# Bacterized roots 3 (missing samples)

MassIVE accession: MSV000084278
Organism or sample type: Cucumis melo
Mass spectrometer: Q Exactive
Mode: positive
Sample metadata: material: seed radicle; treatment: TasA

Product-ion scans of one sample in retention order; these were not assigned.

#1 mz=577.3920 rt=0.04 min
large [> 30 %]: 240.9820 254.9613 254.9975 256.9773 268.9766 274.9875 325.0753 339.0915 409.1682 493.2629

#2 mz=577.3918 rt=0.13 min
large [> 30 %]: 240.9818 254.9612 254.9975 256.9767 268.9767 325.0756 339.0912 409.1683
medium [10–30 %]: 270.9919 274.9885

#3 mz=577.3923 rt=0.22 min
large [> 30 %]: 240.9820 254.9613 254.9976 256.9772 268.9766 274.9873 325.0752 409.1684
medium [10–30 %]: 272.9717 339.0913

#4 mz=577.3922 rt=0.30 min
large [> 30 %]: 240.9819 254.9614 254.9976 256.9772 268.9770 325.0750 339.0916 409.1684
medium [10–30 %]: 270.9921 274.9873

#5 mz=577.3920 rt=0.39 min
large [> 30 %]: 240.9818 254.9621 254.9983 256.9767 268.9763 325.0751 339.0928 409.1684
medium [10–30 %]: 272.9729 274.9864

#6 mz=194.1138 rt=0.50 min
large [> 30 %]: 135.0432 194.1160
small [≤ 10 %]: 107.0484 170.9722 176.1172 188.9235

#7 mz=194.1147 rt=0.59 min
large [> 30 %]: 135.0432 194.1143
small [≤ 10 %]: 107.0484 108.9605 111.9676 129.9783 170.9721 176.1171 188.9235

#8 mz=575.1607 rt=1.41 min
large [> 30 %]: 107.0484 208.9954 219.0161 277.0211 295.0316 383.0624
medium [10–30 %]: 150.9904 193.0005 237.0264 441.1042

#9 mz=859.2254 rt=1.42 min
large [> 30 %]: 107.0484 234.9883 292.9933 323.0175
medium [10–30 %]: 206.9571 351.0354 399.0345 457.0758
small [≤ 10 %]: 178.9776 295.0246

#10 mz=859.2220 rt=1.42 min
large [> 30 %]: 107.0484 234.9884 292.9934 323.0173
medium [10–30 %]: 206.9574 351.0350 399.0345 457.0766
small [≤ 10 %]: 178.9779 353.0302

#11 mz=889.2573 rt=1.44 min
large [> 30 %]: 277.0211 295.0320 383.0623
medium [10–30 %]: 107.0484 193.0011 219.0159 237.0268 441.1061 487.1091
small [≤ 10 %]: 459.0758

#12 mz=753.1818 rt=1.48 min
large [> 30 %]: 107.0484 234.9883 292.9935 351.0350
medium [10–30 %]: 174.9675 275.0201 305.0291
small [≤ 10 %]: 252.9990 457.0768 532.0297

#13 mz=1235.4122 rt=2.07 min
large [> 30 %]: 245.0616 361.1082 629.2010
medium [10–30 %]: 107.0484

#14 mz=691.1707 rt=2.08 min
large [> 30 %]: 107.0484 173.0110 201.0055 219.0160 233.0320 257.0316 275.0419 317.0525 377.0732 395.0830

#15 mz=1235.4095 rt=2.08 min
large [> 30 %]: 245.0614 361.1077 629.2000
medium [10–30 %]: 107.0481
small [≤ 10 %]: 123.0318 146.1622 148.9191

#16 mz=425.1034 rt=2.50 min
large [> 30 %]: 363.1042 425.1031
medium [10–30 %]: 381.1164
small [≤ 10 %]: 89.1073 107.0485 157.0461 263.0506 281.0617

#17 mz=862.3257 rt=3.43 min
large [> 30 %]: 357.0614 697.2611 715.2717
medium [10–30 %]: 140.0674 356.0513 535.2117 553.2220 619.2182
small [≤ 10 %]: 575.1913 613.2388

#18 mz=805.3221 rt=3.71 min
large [> 30 %]: 219.0161 237.0266 699.3005 717.3115 745.3054 759.3217
medium [10–30 %]: 213.0419 215.0570 341.0878 537.2460

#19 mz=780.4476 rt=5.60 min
large [> 30 %]: 167.9785 780.4502
medium [10–30 %]: 124.9367 323.1940 437.2037 459.1855 502.2271
small [≤ 10 %]: 176.9913 185.9891 226.0198

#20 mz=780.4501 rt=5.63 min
large [> 30 %]: 167.9785 780.4490
medium [10–30 %]: 124.9368 323.1932 437.2036 459.1861 502.2281
small [≤ 10 %]: 176.9912 185.9888 226.0212

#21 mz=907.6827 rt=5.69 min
large [> 30 %]: 214.9843 229.0002 433.2950 601.4818
medium [10–30 %]: 171.0133 213.0054 232.9955 247.0110 254.9606 307.2095

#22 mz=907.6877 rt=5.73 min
large [> 30 %]: 214.9840 228.9999 433.2949 601.4822
medium [10–30 %]: 171.0125 197.0100 213.0051 232.9950 247.0102 254.9618

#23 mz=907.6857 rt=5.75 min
large [> 30 %]: 213.0053 214.9846 229.0000 433.2950 601.4827
medium [10–30 %]: 171.0133 197.0098 232.9954 247.0094 281.1049

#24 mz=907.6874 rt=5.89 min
large [> 30 %]: 213.0054 214.9845 229.0000 433.2950 601.4822
medium [10–30 %]: 171.0129 232.9949 247.0106 267.0882 281.1036

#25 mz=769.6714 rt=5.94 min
large [> 30 %]: 214.9846 229.0001 247.0108 769.6691
medium [10–30 %]: 197.0100 198.9896 213.0053 230.9797 232.9948 657.3889

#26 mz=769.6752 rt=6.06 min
large [> 30 %]: 214.9845 229.0001 769.6785
medium [10–30 %]: 197.0098 198.9896 213.0054 232.9949 247.0106 657.3889
small [≤ 10 %]: 230.9797

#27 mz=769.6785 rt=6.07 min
large [> 30 %]: 213.0051 214.9845 229.0001 247.0105 769.6808
medium [10–30 %]: 197.0107 198.9894 232.9949 248.9896 657.3874

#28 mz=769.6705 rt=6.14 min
large [> 30 %]: 213.0054 214.9845 229.0002 247.0103 769.6710
medium [10–30 %]: 197.0108 230.9797 232.9953 248.9894
small [≤ 10 %]: 198.9897

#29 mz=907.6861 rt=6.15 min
large [> 30 %]: 214.9844 229.0001 247.0102 433.2963 601.4822
medium [10–30 %]: 197.0105 213.0052 232.9951 254.9616 281.1038

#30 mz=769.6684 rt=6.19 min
large [> 30 %]: 213.0048 214.9845 229.0001 247.0106 769.6689
medium [10–30 %]: 197.0102 198.9889 232.9952 248.9894
small [≤ 10 %]: 230.9790

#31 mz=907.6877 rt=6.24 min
large [> 30 %]: 214.9846 229.0002 433.2948 601.4827
medium [10–30 %]: 171.0127 213.0049 232.9955 247.0111 281.1039 307.2105

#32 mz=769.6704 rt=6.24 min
large [> 30 %]: 214.9845 229.0001 247.0102 769.6697
medium [10–30 %]: 197.0101 198.9895 213.0052 230.9793 232.9946
small [≤ 10 %]: 248.9898

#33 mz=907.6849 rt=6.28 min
large [> 30 %]: 214.9849 229.0001 247.0098 433.2957 601.4832
medium [10–30 %]: 171.0130 213.0056 232.9952 254.9610 267.0889

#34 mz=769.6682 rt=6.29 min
large [> 30 %]: 214.9844 229.0002 247.0105 769.6693
medium [10–30 %]: 197.0100 213.0051 232.9948 248.9903
small [≤ 10 %]: 198.9900 230.9790

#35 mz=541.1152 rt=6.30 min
large [> 30 %]: 541.1162
medium [10–30 %]: 256.2619
small [≤ 10 %]: 119.8767 257.2645 283.2607 284.2928 303.8561 311.2913 312.2977 536.2270

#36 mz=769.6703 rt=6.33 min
large [> 30 %]: 214.9843 229.0000 247.0107 769.6701
medium [10–30 %]: 197.0110 198.9891 213.0050 230.9795 232.9955
small [≤ 10 %]: 248.9905

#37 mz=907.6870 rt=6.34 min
large [> 30 %]: 213.0054 214.9844 229.0000 433.2959 601.4822
medium [10–30 %]: 171.0125 197.0105 247.0106 267.0886 307.2092

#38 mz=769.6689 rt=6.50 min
large [> 30 %]: 213.0051 214.9844 229.0001 247.0108 769.6693
medium [10–30 %]: 197.0101 198.9898 232.9951
small [≤ 10 %]: 230.9798 248.9892

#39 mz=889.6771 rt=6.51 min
large [> 30 %]: 91.0569 93.0362 105.0725 147.1190
medium [10–30 %]: 75.0259 77.0415 83.0851 133.1037 170.1350 217.1967

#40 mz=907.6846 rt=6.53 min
large [> 30 %]: 213.0053 214.9846 229.0002 247.0109 433.2960 601.4829
medium [10–30 %]: 171.0125 232.9950 267.0878 281.1042

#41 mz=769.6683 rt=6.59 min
large [> 30 %]: 214.9845 229.0002 247.0106 769.6702
medium [10–30 %]: 197.0105 213.0051 232.9950 248.9904
small [≤ 10 %]: 198.9902 230.9796

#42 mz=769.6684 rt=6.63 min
large [> 30 %]: 213.0053 214.9846 229.0002 769.6687
medium [10–30 %]: 197.0104 232.9949 247.0105 248.9897
small [≤ 10 %]: 198.9897 230.9795

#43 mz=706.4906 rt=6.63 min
large [> 30 %]: 383.1382 439.2002 495.2629 551.3254 607.3888 663.4510
medium [10–30 %]: 327.0758

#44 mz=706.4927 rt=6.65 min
large [> 30 %]: 383.1386 439.2004 495.2628 551.3251 607.3873 663.4499
medium [10–30 %]: 327.0760

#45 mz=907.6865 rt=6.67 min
large [> 30 %]: 213.0058 214.9845 229.0002 247.0102 433.2977 601.4833
medium [10–30 %]: 171.0130 197.0103 232.9948 475.3965

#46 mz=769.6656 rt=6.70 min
large [> 30 %]: 213.0051 214.9846 229.0002 232.9954 247.0109 769.6688
medium [10–30 %]: 197.0105 230.9796 248.9899
small [≤ 10 %]: 198.9897

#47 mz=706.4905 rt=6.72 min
large [> 30 %]: 439.2002 495.2628 551.3256 607.3881 663.4514
medium [10–30 %]: 327.0767 383.1393

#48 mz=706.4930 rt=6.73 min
large [> 30 %]: 383.1381 439.2000 495.2625 551.3243 607.3859 663.4500
small [≤ 10 %]: 204.8996 287.2125 327.0757 356.1171

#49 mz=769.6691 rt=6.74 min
large [> 30 %]: 213.0053 214.9845 229.0002 247.0108 769.6696
medium [10–30 %]: 197.0103 198.9899 232.9950 248.9891
small [≤ 10 %]: 230.9797

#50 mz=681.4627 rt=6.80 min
large [> 30 %]: 613.4760
medium [10–30 %]: 262.2514 263.2540
small [≤ 10 %]: 90.9760 95.1081 101.9106 131.0150 367.6956

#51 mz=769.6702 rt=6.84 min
large [> 30 %]: 214.9846 229.0000 769.6686
medium [10–30 %]: 197.0104 213.0051 232.9949 247.0104
small [≤ 10 %]: 198.9896 230.9795 248.9901

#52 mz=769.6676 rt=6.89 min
large [> 30 %]: 214.9845 229.0002 769.6687
medium [10–30 %]: 197.0107 213.0051 232.9950 247.0105 248.9890
small [≤ 10 %]: 198.9893 230.9790

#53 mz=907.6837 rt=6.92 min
large [> 30 %]: 213.0050 214.9840 229.0004 433.2952 601.4813
medium [10–30 %]: 171.0128 197.0102 232.9952 247.0111 307.2085

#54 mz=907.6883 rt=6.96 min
large [> 30 %]: 213.0049 214.9843 229.0002 247.0113 433.2965 601.4829
medium [10–30 %]: 171.0134 232.9947 267.0880 281.1040

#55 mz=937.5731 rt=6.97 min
large [> 30 %]: 937.5779
medium [10–30 %]: 659.3566 681.3370
small [≤ 10 %]: 95.0853

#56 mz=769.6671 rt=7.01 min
large [> 30 %]: 213.0052 214.9846 229.0001 769.6689
medium [10–30 %]: 197.0103 198.9893 232.9953 247.0105
small [≤ 10 %]: 248.9899 435.2743

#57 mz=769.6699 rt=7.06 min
large [> 30 %]: 214.9845 229.0001 247.0108 769.6695
medium [10–30 %]: 197.0103 213.0050 232.9952
small [≤ 10 %]: 198.9897 230.9794 248.9905

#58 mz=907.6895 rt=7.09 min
large [> 30 %]: 214.9846 229.0003 433.2964 601.4832
medium [10–30 %]: 171.0128 197.0103 213.0052 232.9955 247.0107 325.0766

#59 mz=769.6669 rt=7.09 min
large [> 30 %]: 214.9844 229.0001 769.6686
medium [10–30 %]: 197.0104 198.9902 213.0051 232.9952 247.0105 248.9890
small [≤ 10 %]: 230.9788

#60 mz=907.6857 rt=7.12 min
large [> 30 %]: 213.0055 214.9841 229.0002 433.2956 601.4811
medium [10–30 %]: 247.0107 254.9612 267.0888 281.1035 307.2096

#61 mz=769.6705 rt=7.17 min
large [> 30 %]: 213.0051 214.9845 229.0001 247.0106 769.6686
medium [10–30 %]: 197.0102 198.9899 232.9950
small [≤ 10 %]: 230.9798 248.9899

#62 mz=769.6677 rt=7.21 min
large [> 30 %]: 214.9841 229.0001 247.0104 769.6686
medium [10–30 %]: 197.0103 213.0055 232.9951
small [≤ 10 %]: 198.9899 230.9800 248.9899

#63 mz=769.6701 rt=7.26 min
large [> 30 %]: 213.0053 214.9845 229.0002 247.0101 769.6698
medium [10–30 %]: 197.0101 198.9890 230.9801 232.9950 248.9908

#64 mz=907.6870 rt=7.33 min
large [> 30 %]: 214.9843 229.0002 433.2957 601.4838
medium [10–30 %]: 171.0128 197.0107 213.0057 247.0098 281.1041 907.6961

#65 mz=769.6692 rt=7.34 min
large [> 30 %]: 214.9845 229.0002 247.0105 769.6694
medium [10–30 %]: 197.0108 198.9896 213.0054 232.9954 248.9895
small [≤ 10 %]: 230.9798

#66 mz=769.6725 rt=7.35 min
large [> 30 %]: 214.9844 229.0002 247.0108 769.6700
medium [10–30 %]: 197.0103 198.9896 213.0051 232.9949 248.9908
small [≤ 10 %]: 230.9800

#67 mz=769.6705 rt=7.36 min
large [> 30 %]: 214.9842 229.0001 247.0104 769.6693
medium [10–30 %]: 197.0104 198.9890 213.0052 232.9951 248.9907
small [≤ 10 %]: 435.2762

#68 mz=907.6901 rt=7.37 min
large [> 30 %]: 214.9845 229.0002 433.2951 601.4821 907.6934
medium [10–30 %]: 171.0130 213.0056 232.9955 247.0104 254.9617

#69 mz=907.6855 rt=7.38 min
large [> 30 %]: 214.9840 229.0001 433.2973 601.4827 907.6922
medium [10–30 %]: 197.0105 213.0050 232.9955 247.0116 281.1032

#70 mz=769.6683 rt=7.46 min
large [> 30 %]: 213.0051 214.9845 229.0000 247.0109 769.6688
medium [10–30 %]: 197.0108 198.9900 232.9952 248.9899
small [≤ 10 %]: 230.9799

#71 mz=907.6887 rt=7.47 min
large [> 30 %]: 213.0053 214.9843 229.0003 247.0113 433.2946 601.4828
medium [10–30 %]: 171.0131 232.9951 267.0881 307.2101

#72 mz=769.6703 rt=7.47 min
large [> 30 %]: 213.0052 214.9845 229.0002 247.0105 769.6697
medium [10–30 %]: 197.0102 198.9897 232.9947
small [≤ 10 %]: 230.9797 248.9891

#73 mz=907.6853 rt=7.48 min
large [> 30 %]: 229.0001 247.0103 433.2971 601.4838
medium [10–30 %]: 171.0133 213.0057 214.9847 232.9950 254.9618 281.1039

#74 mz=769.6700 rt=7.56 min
large [> 30 %]: 213.0051 214.9845 229.0002 247.0105 769.6694
medium [10–30 %]: 197.0107 198.9894 232.9950 248.9898
small [≤ 10 %]: 230.9799

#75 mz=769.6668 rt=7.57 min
large [> 30 %]: 213.0048 214.9842 229.0000 247.0105 769.6689
medium [10–30 %]: 197.0103 198.9892 230.9806 232.9949 248.9901

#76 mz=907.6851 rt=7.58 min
large [> 30 %]: 214.9843 228.9999 247.0102 433.2944 601.4811
medium [10–30 %]: 171.0135 197.0108 213.0046 267.0894 281.1042

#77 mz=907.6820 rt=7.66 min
large [> 30 %]: 213.0054 214.9845 229.0001 433.2952 601.4832
medium [10–30 %]: 171.0125 230.9795 232.9954 247.0098 281.1032

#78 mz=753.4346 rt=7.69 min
large [> 30 %]: 753.4376
medium [10–30 %]: 156.9627 323.1936 325.2089 473.2006 475.2163
small [≤ 10 %]: 124.9366 196.9935 451.2188 453.2335

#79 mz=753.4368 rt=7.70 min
large [> 30 %]: 753.4379
medium [10–30 %]: 156.9627 323.1936 325.2091 473.2008 475.2166
small [≤ 10 %]: 124.9365 196.9934 451.2188 453.2337

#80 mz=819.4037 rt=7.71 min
large [> 30 %]: 753.4380
medium [10–30 %]: 156.9627 323.1931 475.2147
small [≤ 10 %]: 124.9367 196.9937 325.2091 451.2210 453.2317 473.2009

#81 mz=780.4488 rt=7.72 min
large [> 30 %]: 167.9786 780.4492
medium [10–30 %]: 124.9366 185.9890 226.9499 323.1935 437.2036 459.1852 502.2277
small [≤ 10 %]: 90.9761

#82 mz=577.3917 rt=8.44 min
large [> 30 %]: 240.9823 254.9612 254.9974 256.9760 268.9772 325.0756 339.0912 409.1683
medium [10–30 %]: 272.9716 274.9862
